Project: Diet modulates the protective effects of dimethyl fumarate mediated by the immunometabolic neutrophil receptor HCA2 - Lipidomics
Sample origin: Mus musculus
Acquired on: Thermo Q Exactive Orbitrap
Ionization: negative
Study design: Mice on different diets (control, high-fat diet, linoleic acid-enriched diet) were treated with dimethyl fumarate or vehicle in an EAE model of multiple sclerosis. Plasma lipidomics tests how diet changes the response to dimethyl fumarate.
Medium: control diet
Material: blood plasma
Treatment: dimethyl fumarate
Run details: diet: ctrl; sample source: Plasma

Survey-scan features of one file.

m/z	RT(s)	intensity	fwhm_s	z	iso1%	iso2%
529.4648	817	1.3e5	13	1	39	-
612.5602	817	7.3e4	12	1	47	-
820.5895	817	6.7e4	13	1	48	-
566.5538	817	4.6e4	12	-	-	-
916.6496	819	1.6e5	20	1	61	-
748.5328	819	1.4e5	18	1	55	-
966.7008	819	1.2e5	12	1	65	-
894.6650	819	9.1e4	21	1	57	-
984.6352	819	4.0e4	15	1	52	-
764.5634	821	3.8e5	13	1	52	16
1034.7412	821	1.0e5	11	1	65	-
832.5549	821	7.7e4	11	1	51	-
1052.5607	821	5.2e4	16	-	-	-
984.5729	821	4.1e4	18	-	-	-
994.6026	823	4.7e5	21	1	55	18
1062.5903	823	3.4e5	21	1	57	20
1130.5773	823	2.6e5	18	1	58	22
1198.5649	823	1.9e5	18	1	59	25
930.5886	823	1.6e5	16	1	58	20
804.5943	823	1.5e5	9	1	48	-
1266.5505	823	1.4e5	18	1	60	-
861.6359	823	1.3e5	21	-	-	-
1334.5382	823	1.0e5	16	1	61	31
998.5781	823	9.2e4	16	1	63	-
1402.5259	823	7.5e4	16	1	62	37
1066.5674	823	7.4e4	16	1	66	-
873.6378	823	6.7e4	16	1	50	-
1134.5548	823	5.5e4	16	1	77	-
1470.5128	823	5.4e4	16	1	74	48
941.6252	823	5.0e4	17	-	-	-
848.5972	823	4.6e4	11	-	-	-
800.6121	823	4.1e4	14	-	-	-
1009.6139	823	4.1e4	13	-	-	-
900.5403	823	4.0e4	11	-	-	-
1202.5451	823	3.9e4	11	1	78	-
609.5603	825	4.5e5	11	1	36	7
794.5743	825	3.7e5	14	1	50	14
805.6478	825	3.2e5	19	-	-	-
563.5542	825	1.7e5	14	1	42	-
626.5507	825	1.4e5	11	1	43	-
